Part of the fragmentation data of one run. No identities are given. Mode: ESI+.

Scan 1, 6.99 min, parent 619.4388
291.9376 = 33
331.9521 = 60
351.9607 = 45
393.9713 = 138
413.9776 = 62
415.9729 = 59
455.9848 = 91
457.9832 = 42
475.9933 = 121
477.9884 = 187
540.0060 = 585
541.0113 = 41
558.0164 = 200
619.4393 = 999

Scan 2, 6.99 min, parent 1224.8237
368.2538 = 311
453.3063 = 792
454.3104 = 260
510.3294 = 241
567.3505 = 482
568.3502 = 136
666.4196 = 656
667.4224 = 312
751.4736 = 999
752.4745 = 433
808.4937 = 465
809.5020 = 195
921.5814 = 555
922.5875 = 314

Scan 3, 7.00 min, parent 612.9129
129.1059 = 180
184.1714 = 273
212.1657 = 633
269.1872 = 999
270.1931 = 219
270.2159 = 240
299.1697 = 278
340.2574 = 291
356.1939 = 190
368.2552 = 599
369.2566 = 159
415.2528 = 136
453.3081 = 194
568.3797 = 268

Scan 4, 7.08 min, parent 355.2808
100.1184 = 39
142.1665 = 10
184.0700 = 17
282.3168 = 17
296.3305 = 19
338.2718 = 12
338.3767 = 259
339.3860 = 44
355.2809 = 999

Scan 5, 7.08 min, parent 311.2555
119.0891 = 54
137.1362 = 49
148.0836 = 51
191.1099 = 44
197.1101 = 44
213.2470 = 41
268.1028 = 43
271.1666 = 52
272.2615 = 52
311.2566 = 999

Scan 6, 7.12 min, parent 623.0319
289.9442 = 80
331.9545 = 130
351.9592 = 96
393.9695 = 241
413.9749 = 143
415.9730 = 143
455.9868 = 203
457.9832 = 80
475.9927 = 212
477.9877 = 380
540.0057 = 999
541.0092 = 121
558.0165 = 283
623.0318 = 927

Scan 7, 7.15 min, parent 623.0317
289.9427 = 71
331.9534 = 125
351.9596 = 79
393.9704 = 195
413.9752 = 153
415.9716 = 148
455.9857 = 196
457.9830 = 60
475.9931 = 191
477.9882 = 390
540.0062 = 999
541.0085 = 137
558.0164 = 347
623.0317 = 902

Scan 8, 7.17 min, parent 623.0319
289.9443 = 102
331.9548 = 156
351.9597 = 92
393.9700 = 244
395.9631 = 63
413.9750 = 199
415.9712 = 145
455.9862 = 197
475.9933 = 238
477.9893 = 418
540.0051 = 999
541.0062 = 135
558.0153 = 366
623.0319 = 777

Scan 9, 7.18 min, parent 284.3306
96.0911 = 90
109.0939 = 62
124.1156 = 97
135.0568 = 59
185.0889 = 45
264.2734 = 49
282.2782 = 999
284.3314 = 816

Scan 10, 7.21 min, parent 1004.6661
184.0730 = 11
206.0589 = 10
437.1957 = 9
467.3178 = 16
468.3288 = 10
474.4092 = 9
538.3479 = 12
548.3315 = 13
582.5467 = 10
758.5203 = 85
759.5185 = 35
944.6476 = 17
945.6474 = 17
1004.6661 = 999

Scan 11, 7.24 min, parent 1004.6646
631.4097 = 5
758.5182 = 53
759.5177 = 33
760.5167 = 8
944.6483 = 13
945.6530 = 7
1002.6755 = 5
1004.6661 = 999

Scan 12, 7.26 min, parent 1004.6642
139.0808 = 53
189.9940 = 41
204.0892 = 47
256.1206 = 47
257.1319 = 43
376.0557 = 41
381.0059 = 42
518.3298 = 41
581.3759 = 43
639.4365 = 51
746.1005 = 52
758.5173 = 69
867.5982 = 42
1004.6595 = 999

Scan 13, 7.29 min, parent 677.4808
123.1234 = 15
164.9434 = 21
178.1143 = 16
184.0741 = 93
313.2824 = 18
346.2656 = 15
349.2885 = 16
352.2166 = 17
364.2597 = 16
495.3365 = 16
495.4025 = 32
496.4065 = 35
524.3068 = 15
677.4813 = 999

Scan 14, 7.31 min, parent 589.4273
393.2087 = 9
589.4288 = 999

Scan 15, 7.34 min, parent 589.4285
109.1086 = 13
175.1000 = 18
179.1250 = 17
184.0796 = 15
195.1112 = 12
219.1680 = 22
236.1377 = 15
253.1989 = 13
284.3312 = 17
389.0592 = 16
411.3563 = 138
412.3643 = 14
519.2766 = 16
589.4282 = 999

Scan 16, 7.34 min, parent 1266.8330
368.2547 = 293
453.3061 = 905
454.3051 = 182
567.3501 = 521
568.3489 = 159
666.4202 = 813
667.4162 = 235
751.4699 = 999
752.4726 = 487
753.4848 = 158
808.4932 = 470
809.5036 = 201
921.5791 = 523
922.5866 = 255

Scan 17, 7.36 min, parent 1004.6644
758.5140 = 43
759.5240 = 18
760.5241 = 8
944.6477 = 13
945.6456 = 9
1004.6653 = 999

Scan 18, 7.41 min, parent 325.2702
95.0897 = 53
97.1073 = 117
107.0900 = 40
127.1493 = 38
138.1395 = 42
140.0687 = 40
147.0806 = 51
155.0999 = 46
198.0925 = 44
245.2252 = 48
258.1761 = 44
284.3251 = 45
323.3477 = 75
325.2709 = 999

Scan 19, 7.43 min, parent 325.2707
99.0307 = 86
107.0922 = 94
119.0896 = 86
123.1213 = 194
145.0460 = 98
157.1113 = 86
167.0810 = 74
199.1092 = 85
225.1194 = 85
256.0949 = 89
284.3271 = 206
290.2195 = 92
309.2592 = 93
325.2696 = 999

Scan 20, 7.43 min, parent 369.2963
98.0845 = 43
123.0783 = 55
146.1201 = 40
159.0228 = 36
167.8927 = 37
179.1239 = 38
184.0748 = 41
196.0729 = 43
216.0936 = 38
323.3345 = 121
324.3601 = 107
340.3065 = 46
352.4031 = 48
369.2956 = 999

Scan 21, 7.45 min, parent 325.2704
95.0921 = 597
113.0618 = 858
147.0806 = 684
148.0407 = 662
160.0825 = 760
163.1133 = 684
202.1156 = 641
274.1508 = 608
280.2705 = 630
284.2925 = 738
284.3207 = 999
325.2720 = 912

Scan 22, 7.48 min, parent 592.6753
100.1073 = 10
117.0785 = 10
166.0815 = 9
184.0763 = 16
195.0956 = 9
228.1203 = 9
284.3372 = 10
340.3951 = 16
340.9120 = 10
341.3953 = 11
353.0753 = 9
377.9121 = 9
590.6600 = 29
592.6753 = 999

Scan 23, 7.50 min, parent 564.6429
126.0998 = 12
144.0822 = 18
192.0729 = 13
243.1634 = 11
251.1071 = 15
283.1985 = 13
294.2765 = 22
296.2686 = 16
310.3454 = 12
340.3951 = 15
368.3488 = 28
377.3164 = 11
562.6301 = 26
564.6421 = 999

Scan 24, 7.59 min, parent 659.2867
139.0957 = 38
145.0491 = 35
155.1308 = 46
158.1022 = 34
181.0309 = 37
184.0712 = 73
198.1291 = 44
204.0867 = 35
208.2167 = 85
332.2247 = 39
377.3033 = 37
528.3065 = 41
569.4547 = 43
659.2870 = 999

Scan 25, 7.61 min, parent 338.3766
97.1027 = 26
112.0839 = 28
131.0911 = 32
163.0336 = 30
210.0623 = 26
251.9005 = 33
253.2575 = 24
254.2819 = 24
297.1503 = 48
305.1801 = 32
309.0995 = 33
336.2007 = 30
336.2903 = 30
338.3768 = 999

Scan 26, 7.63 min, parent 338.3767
97.1064 = 22
123.0849 = 22
128.1084 = 19
131.0875 = 25
137.1316 = 24
283.2675 = 24
295.2992 = 22
336.3471 = 30
338.3767 = 999

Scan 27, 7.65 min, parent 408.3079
108.0507 = 88
109.1022 = 69
136.0779 = 106
150.0917 = 140
164.1055 = 275
178.1206 = 193
179.1250 = 76
192.1346 = 131
206.1171 = 76
206.1569 = 106
221.1743 = 67
248.1610 = 167
250.1783 = 999
266.1707 = 289

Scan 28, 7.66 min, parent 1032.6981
184.0720 = 21
296.1994 = 21
369.2514 = 25
440.2173 = 24
498.2925 = 83
499.2884 = 20
523.3479 = 22
653.3574 = 20
666.4124 = 24
751.4805 = 23
758.5122 = 135
759.5366 = 35
909.6793 = 22
1032.6975 = 999

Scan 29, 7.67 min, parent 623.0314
331.9537 = 109
351.9591 = 94
393.9686 = 236
413.9757 = 148
415.9698 = 139
455.9879 = 155
457.9855 = 54
475.9937 = 221
477.9880 = 369
478.9887 = 57
540.0058 = 999
541.0078 = 118
558.0172 = 298
623.0333 = 870

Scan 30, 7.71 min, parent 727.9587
184.0752 = 419
301.2115 = 999
302.2184 = 208
312.3713 = 84
338.2821 = 93
339.2867 = 123
413.2480 = 440
460.4179 = 148
547.3969 = 117
589.5523 = 248
590.5678 = 108
671.3884 = 169
672.3959 = 86
727.9614 = 479

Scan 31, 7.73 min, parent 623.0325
289.9429 = 70
331.9535 = 113
351.9600 = 88
393.9688 = 229
413.9750 = 131
415.9720 = 126
455.9860 = 225
457.9833 = 82
475.9921 = 223
477.9881 = 414
540.0051 = 974
541.0068 = 155
558.0172 = 289
623.0322 = 999

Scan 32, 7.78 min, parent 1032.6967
296.1944 = 56
340.2495 = 49
341.1870 = 50
368.2580 = 46
483.2953 = 40
498.2839 = 97
536.6061 = 65
567.3568 = 48
758.5153 = 86
759.5013 = 49
869.5657 = 46
923.7114 = 40
944.6451 = 45
1032.6929 = 999

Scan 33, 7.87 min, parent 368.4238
102.0605 = 18
120.0645 = 26
128.1472 = 19
139.0682 = 22
144.1785 = 26
172.2128 = 20
184.0767 = 26
198.2204 = 22
200.2394 = 113
228.2742 = 20
294.3165 = 21
324.3809 = 18
366.4268 = 44
368.4224 = 999

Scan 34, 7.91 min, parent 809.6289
121.0883 = 50
123.0847 = 49
146.9861 = 337
184.0749 = 999
204.0903 = 69
206.0202 = 57
313.2733 = 53
381.2977 = 659
382.2986 = 269
575.4095 = 51
605.5500 = 80
627.5291 = 158
628.5303 = 74
751.5295 = 105

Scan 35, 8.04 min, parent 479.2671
172.0057 = 8
184.0754 = 8
188.0717 = 8
200.1978 = 8
228.2684 = 12
229.0781 = 7
251.0522 = 10
256.3090 = 20
284.3339 = 19
307.1058 = 10
339.3052 = 13
364.1850 = 9
476.3432 = 11
479.2672 = 999

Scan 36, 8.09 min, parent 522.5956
149.1326 = 20
184.0780 = 87
249.0935 = 19
267.2670 = 78
268.3014 = 52
270.3103 = 25
272.2950 = 25
296.3266 = 40
422.4012 = 30
479.2616 = 19
495.8314 = 22
506.5504 = 26
520.5745 = 84
522.5938 = 999

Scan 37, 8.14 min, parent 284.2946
95.0898 = 37
96.0833 = 51
97.0897 = 42
105.0761 = 46
109.0740 = 33
110.0790 = 35
137.0755 = 40
152.1476 = 43
185.0089 = 36
209.1196 = 37
214.2190 = 58
244.1168 = 46
282.2791 = 132
284.2937 = 999

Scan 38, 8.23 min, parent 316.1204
107.0554 = 287
119.0897 = 101
123.0839 = 130
135.0833 = 129
135.1227 = 104
154.0181 = 130
156.0155 = 107
163.1144 = 107
196.0773 = 82
197.0833 = 147
260.0599 = 999
261.0611 = 131
262.0535 = 337
316.1221 = 848

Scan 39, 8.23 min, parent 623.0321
289.9438 = 55
331.9546 = 127
351.9587 = 84
393.9702 = 217
413.9763 = 158
415.9716 = 139
455.9857 = 222
475.9942 = 222
477.9884 = 353
540.0054 = 999
541.0093 = 96
558.0164 = 351
620.7033 = 103
623.0323 = 908

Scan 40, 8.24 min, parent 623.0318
289.9420 = 71
331.9536 = 93
351.9565 = 62
393.9695 = 199
413.9770 = 132
415.9707 = 126
455.9866 = 146
475.9917 = 199
477.9878 = 345
540.0060 = 875
541.0052 = 117
558.0174 = 314
620.7105 = 95
623.0317 = 999

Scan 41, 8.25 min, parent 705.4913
184.0748 = 999
207.0969 = 216
223.1312 = 161
263.1271 = 359
335.1483 = 154
423.2367 = 215
435.2342 = 138
463.2664 = 307
464.2710 = 165
487.2665 = 443
575.3535 = 355
576.3637 = 130
577.3694 = 161
617.4023 = 215

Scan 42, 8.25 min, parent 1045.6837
333.2012 = 173
335.2201 = 223
519.3110 = 181
536.6230 = 479
587.3582 = 173
599.3852 = 175
603.3529 = 247
723.4418 = 231
741.4729 = 191
755.4901 = 217
812.5137 = 164
957.5825 = 394
958.6179 = 199
1045.6921 = 999

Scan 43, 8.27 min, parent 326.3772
95.0897 = 19
102.0985 = 16
108.0853 = 17
117.0958 = 28
135.1213 = 32
171.0848 = 17
184.0804 = 35
201.1845 = 17
206.1982 = 26
207.1976 = 25
284.3326 = 194
285.2774 = 32
324.3238 = 31
326.3769 = 999

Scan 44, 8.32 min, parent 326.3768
108.0849 = 23
109.1040 = 27
176.1439 = 26
178.1604 = 27
184.0777 = 27
206.1909 = 87
207.1857 = 23
220.2155 = 23
227.1772 = 23
284.3309 = 69
294.0844 = 23
307.3195 = 33
324.3178 = 25
326.3763 = 999

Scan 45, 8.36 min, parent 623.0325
331.9537 = 133
351.9609 = 99
353.9551 = 71
393.9696 = 235
413.9769 = 126
415.9738 = 130
455.9870 = 247
475.9939 = 248
477.9889 = 427
540.0065 = 999
541.0107 = 108
558.0172 = 377
620.7075 = 158
623.0325 = 972

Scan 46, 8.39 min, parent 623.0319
289.9450 = 64
331.9546 = 95
351.9604 = 88
393.9682 = 258
413.9763 = 158
415.9721 = 167
455.9887 = 233
475.9937 = 190
477.9890 = 418
540.0057 = 981
541.0059 = 152
558.0181 = 365
620.7039 = 187
623.0314 = 999

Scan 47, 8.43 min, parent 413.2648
123.0861 = 79
142.1274 = 104
179.0848 = 42
189.0159 = 495
205.1025 = 44
301.1401 = 999
302.1480 = 117
310.3448 = 44
319.1509 = 41
352.3884 = 44
392.4336 = 101
393.4231 = 54
394.4447 = 48
413.2643 = 858

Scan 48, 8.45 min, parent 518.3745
249.0678 = 52
305.1296 = 265
306.1324 = 43
361.1916 = 999
362.1941 = 206
417.2540 = 371
418.2583 = 98
473.3163 = 118

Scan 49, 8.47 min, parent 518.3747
249.0686 = 50
305.1297 = 316
306.1342 = 51
361.1911 = 999
362.1963 = 231
417.2547 = 352
418.2574 = 75
473.3168 = 118
474.3192 = 49

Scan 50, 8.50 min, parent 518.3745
249.0656 = 102
305.1295 = 230
347.1778 = 41
361.1909 = 999
362.1931 = 260
363.2020 = 41
417.2549 = 433
418.2558 = 103
473.3160 = 105

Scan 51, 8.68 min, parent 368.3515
100.0794 = 91
144.1035 = 135
268.3030 = 112
280.3003 = 361
282.3138 = 267
296.3309 = 248
297.3301 = 91
298.3099 = 308
308.3292 = 375
312.3259 = 485
338.3377 = 236
352.3902 = 102
366.4169 = 167
368.3496 = 999

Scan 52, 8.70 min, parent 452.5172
200.2377 = 31
282.3148 = 37
284.3318 = 38
300.3259 = 310
301.3262 = 53
340.3972 = 21
450.5144 = 16
452.5164 = 999

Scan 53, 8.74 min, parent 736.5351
164.0071 = 26
184.0770 = 43
185.0743 = 29
239.2416 = 22
354.4103 = 22
426.2410 = 28
474.3776 = 80
539.3832 = 15
574.4808 = 23
592.5617 = 23
597.4845 = 43
599.4890 = 16
719.5080 = 13
736.5359 = 999

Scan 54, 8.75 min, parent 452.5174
187.0424 = 13
200.2384 = 37
284.3324 = 24
300.3265 = 304
301.3277 = 26
450.4978 = 19
452.5167 = 999

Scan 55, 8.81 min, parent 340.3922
116.1116 = 6
184.0748 = 9
338.3417 = 122
340.3924 = 999

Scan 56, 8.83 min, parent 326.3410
110.1022 = 30
125.0020 = 18
157.0947 = 19
158.0319 = 19
172.0981 = 27
198.2264 = 19
214.2187 = 19
221.1840 = 20
280.2819 = 20
282.3137 = 24
284.2904 = 27
285.3252 = 32
324.3241 = 210
326.3399 = 999

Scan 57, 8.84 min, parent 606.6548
95.0907 = 20
97.1086 = 31
109.1047 = 29
267.2664 = 45
284.3307 = 30
296.3291 = 46
323.3261 = 41
352.3947 = 90
439.2052 = 22
590.6361 = 22
590.6710 = 21
604.6404 = 38
604.6784 = 48
606.6538 = 999

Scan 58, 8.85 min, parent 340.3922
338.3408 = 56
340.3922 = 999

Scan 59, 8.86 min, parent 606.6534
109.1083 = 23
267.2653 = 81
268.2733 = 23
270.3180 = 30
284.3296 = 42
296.3318 = 91
300.3299 = 47
323.3292 = 65
326.3750 = 27
352.3930 = 79
353.3993 = 23
590.6503 = 41
604.6752 = 45
606.6544 = 999

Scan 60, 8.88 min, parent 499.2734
109.1075 = 51
184.8865 = 65
232.0910 = 51
233.1297 = 52
240.2702 = 91
259.1650 = 57
268.2929 = 99
268.3188 = 52
352.3966 = 61
356.3882 = 64
496.5416 = 100
496.5661 = 171
497.5531 = 140
499.2774 = 999

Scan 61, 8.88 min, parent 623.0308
331.9531 = 108
351.9584 = 92
393.9699 = 224
413.9747 = 149
415.9737 = 134
455.9871 = 184
457.9834 = 69
475.9927 = 197
477.9897 = 369
540.0057 = 999
541.0128 = 98
558.0162 = 305
620.7061 = 350
623.0319 = 956

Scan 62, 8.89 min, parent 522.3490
239.2356 = 322
267.2672 = 123
268.2690 = 140
268.2972 = 319
270.3176 = 645
271.3171 = 146
296.3308 = 508
297.3300 = 204
300.3232 = 123
365.1728 = 143
366.1647 = 169
506.4851 = 118
506.5569 = 114
520.5810 = 999

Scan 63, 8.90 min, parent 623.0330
331.9537 = 136
351.9578 = 86
373.9620 = 71
393.9689 = 214
413.9747 = 151
415.9700 = 164
455.9875 = 204
475.9918 = 202
477.9876 = 433
540.0049 = 999
541.0116 = 150
558.0178 = 297
620.7053 = 352
623.0311 = 912

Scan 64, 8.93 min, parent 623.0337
331.9535 = 141
351.9609 = 120
393.9713 = 212
413.9755 = 120
415.9710 = 154
455.9869 = 167
457.9830 = 65
475.9941 = 273
477.9882 = 419
540.0059 = 952
541.0087 = 118
558.0172 = 320
620.7056 = 298
623.0327 = 999

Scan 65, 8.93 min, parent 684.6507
252.2670 = 96
264.2692 = 450
265.2531 = 245
270.2761 = 83
282.2789 = 999
283.2818 = 192
300.2889 = 417
301.2953 = 130
318.2985 = 123
384.3806 = 69
648.6349 = 113
666.6378 = 339
667.6407 = 179

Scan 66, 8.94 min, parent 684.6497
252.2684 = 134
264.2677 = 439
265.2536 = 214
270.2781 = 80
282.2785 = 999
283.2827 = 206
300.2882 = 448
301.2931 = 132
318.3013 = 70
648.6273 = 132
649.6335 = 72
666.6364 = 434
667.6412 = 160
668.6385 = 58

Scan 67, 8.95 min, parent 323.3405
95.0923 = 41
182.9874 = 36
279.0990 = 37
306.3179 = 34
323.3419 = 999

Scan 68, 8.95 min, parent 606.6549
123.1186 = 17
267.2682 = 77
268.2758 = 21
284.3335 = 18
296.3269 = 37
324.3670 = 25
340.3951 = 30
352.3913 = 80
354.3688 = 22
590.6298 = 35
603.4971 = 20
604.5895 = 22
604.6592 = 52
606.6525 = 999

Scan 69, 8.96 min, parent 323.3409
96.0866 = 73
98.1029 = 67
109.0943 = 65
111.0852 = 47
157.0999 = 51
167.9989 = 56
194.1898 = 40
211.1253 = 44
219.0974 = 42
223.0563 = 51
288.2645 = 41
321.3330 = 42
323.3399 = 999

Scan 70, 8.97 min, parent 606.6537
267.2652 = 42
296.2908 = 24
296.3295 = 47
323.3320 = 53
324.3341 = 19
326.3819 = 21
338.3648 = 25
340.3893 = 16
352.3990 = 55
353.3915 = 17
356.3870 = 17
591.6740 = 24
604.6638 = 36
606.6508 = 999

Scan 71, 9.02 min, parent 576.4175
251.0448 = 96
270.3154 = 96
307.1092 = 416
326.3778 = 70
363.1695 = 999
364.1742 = 241
419.2335 = 388
420.2387 = 80
475.2923 = 134

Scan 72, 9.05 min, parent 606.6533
267.2729 = 112
268.2736 = 27
284.3315 = 32
296.3322 = 65
323.3268 = 69
324.3311 = 45
324.3613 = 29
340.3937 = 70
352.3983 = 55
353.3869 = 25
590.6559 = 36
591.6599 = 26
604.6528 = 65
606.6551 = 999

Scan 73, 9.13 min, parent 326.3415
96.0899 = 19
97.1069 = 44
98.1041 = 25
145.0648 = 18
165.0284 = 20
178.1107 = 20
195.1112 = 24
226.2216 = 25
253.1447 = 22
284.2902 = 23
308.3279 = 32
310.3067 = 27
324.3341 = 23
326.3404 = 999

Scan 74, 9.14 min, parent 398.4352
142.1647 = 65
198.2195 = 52
255.2867 = 41
272.2946 = 98
282.3262 = 58
296.3301 = 47
310.3452 = 485
311.3491 = 136
328.3572 = 340
329.3579 = 46
338.3794 = 70
340.3505 = 61
352.3990 = 49
396.4588 = 999

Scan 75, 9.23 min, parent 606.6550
267.2651 = 53
296.3293 = 65
298.3477 = 22
313.2695 = 20
323.3286 = 48
338.3829 = 27
340.4016 = 46
352.3924 = 43
356.3855 = 20
590.5974 = 26
590.6540 = 59
604.6114 = 28
604.6538 = 27
606.6538 = 999

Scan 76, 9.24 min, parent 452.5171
182.1355 = 8
186.1933 = 8
187.0345 = 33
200.2367 = 32
237.0303 = 8
268.2946 = 7
282.3166 = 33
284.3336 = 31
285.3359 = 10
298.3097 = 9
300.3243 = 124
396.4601 = 8
410.3811 = 7
452.5169 = 999

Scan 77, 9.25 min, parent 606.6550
267.2675 = 61
268.3129 = 14
282.3166 = 27
296.3237 = 37
323.3301 = 59
324.3474 = 16
326.3760 = 14
340.3879 = 34
352.3934 = 76
590.6469 = 15
591.6234 = 24
604.4507 = 15
604.6685 = 42
606.6546 = 999

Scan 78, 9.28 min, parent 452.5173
111.0773 = 7
187.0405 = 8
200.2356 = 28
228.2700 = 20
282.3210 = 19
284.3292 = 29
298.3077 = 9
300.3267 = 134
301.3281 = 25
340.4050 = 12
357.3878 = 12
380.3846 = 13
392.3954 = 12
452.5158 = 999

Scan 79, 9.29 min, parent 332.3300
106.0690 = 243
107.0796 = 49
120.0655 = 38
135.1077 = 32
224.0520 = 32
232.2120 = 35
258.1161 = 25
274.2723 = 34
317.3017 = 62
318.3105 = 37
329.2596 = 28
330.1888 = 27
330.2155 = 55
332.3287 = 999

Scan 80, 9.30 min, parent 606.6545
95.0908 = 22
267.2665 = 37
284.3325 = 33
296.3331 = 71
323.3305 = 46
324.3344 = 24
328.3575 = 20
352.3988 = 26
353.3925 = 22
590.6134 = 30
590.6462 = 27
604.6316 = 59
604.6707 = 37
606.6572 = 999

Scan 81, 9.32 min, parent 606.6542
111.0463 = 17
267.2684 = 80
282.3174 = 28
284.3267 = 18
296.3286 = 73
323.3300 = 53
324.3319 = 18
340.3927 = 35
352.3926 = 80
356.3876 = 18
590.6216 = 23
590.6674 = 26
604.6714 = 23
606.6513 = 999

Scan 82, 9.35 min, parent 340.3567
97.1000 = 7
98.0987 = 9
111.0762 = 7
112.1152 = 11
135.1236 = 10
137.1407 = 7
168.1770 = 7
186.1898 = 10
200.2067 = 11
321.3371 = 7
322.3471 = 77
323.3513 = 26
338.3403 = 153
340.3561 = 999

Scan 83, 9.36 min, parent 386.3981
282.3157 = 767
283.3184 = 163
284.3313 = 999
285.3352 = 192
300.3244 = 960
301.3290 = 171
368.3882 = 141
369.3943 = 55
386.3976 = 42

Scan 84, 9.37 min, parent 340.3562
95.0934 = 8
97.1075 = 17
98.1005 = 17
109.1072 = 9
111.1234 = 5
322.3458 = 112
323.3498 = 29
338.3407 = 46
340.3561 = 999

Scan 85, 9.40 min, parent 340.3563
95.0921 = 15
97.1066 = 26
98.0999 = 31
109.1057 = 9
112.1168 = 17
140.1479 = 9
194.1864 = 9
238.2511 = 9
295.3170 = 9
298.3037 = 10
322.3434 = 145
323.3531 = 46
338.3426 = 105
340.3561 = 999

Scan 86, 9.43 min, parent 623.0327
289.9419 = 119
331.9553 = 163
351.9593 = 88
393.9686 = 258
413.9738 = 150
415.9716 = 142
455.9869 = 176
475.9945 = 221
477.9874 = 446
540.0056 = 900
541.0087 = 113
558.0170 = 315
620.7036 = 838
623.0312 = 999

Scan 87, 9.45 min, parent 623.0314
331.9550 = 117
333.9513 = 55
393.9685 = 215
395.9684 = 56
413.9744 = 136
415.9749 = 162
455.9863 = 241
475.9969 = 232
477.9865 = 339
540.0051 = 906
541.0062 = 108
558.0164 = 231
620.7055 = 999
623.0353 = 874

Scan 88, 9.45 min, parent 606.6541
267.2674 = 43
268.2715 = 23
282.3180 = 28
284.3297 = 33
296.3300 = 52
297.3348 = 18
323.3274 = 42
324.3330 = 14
352.3941 = 52
549.3217 = 15
590.6324 = 32
591.6398 = 17
604.6449 = 34
606.6555 = 999

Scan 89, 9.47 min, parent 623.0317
289.9428 = 86
331.9546 = 158
393.9702 = 239
413.9749 = 114
415.9716 = 150
455.9843 = 183
475.9939 = 202
477.9855 = 389
540.0063 = 999
541.0087 = 149
558.0144 = 246
620.6413 = 73
620.7053 = 972
623.0335 = 896

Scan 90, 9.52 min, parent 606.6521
267.2682 = 54
270.3111 = 26
282.3186 = 27
284.3269 = 39
296.3317 = 67
300.3216 = 27
323.3247 = 99
338.3761 = 24
352.3933 = 65
354.3710 = 32
590.6461 = 47
591.6688 = 27
604.6531 = 26
606.6545 = 999

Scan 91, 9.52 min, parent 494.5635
140.1426 = 25
231.7910 = 20
240.2363 = 25
240.2699 = 42
268.3006 = 36
274.8048 = 19
282.3164 = 31
296.3312 = 30
300.3224 = 17
355.8268 = 19
381.8000 = 28
478.5255 = 21
492.5482 = 21
494.5634 = 999

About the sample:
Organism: Trachymyrmex septentrionalis
Acquired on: impact
Material: ant
Treatment: Trichoderma sp. JKS1879
Extract: dichloromethane-methanol 2:1
Study: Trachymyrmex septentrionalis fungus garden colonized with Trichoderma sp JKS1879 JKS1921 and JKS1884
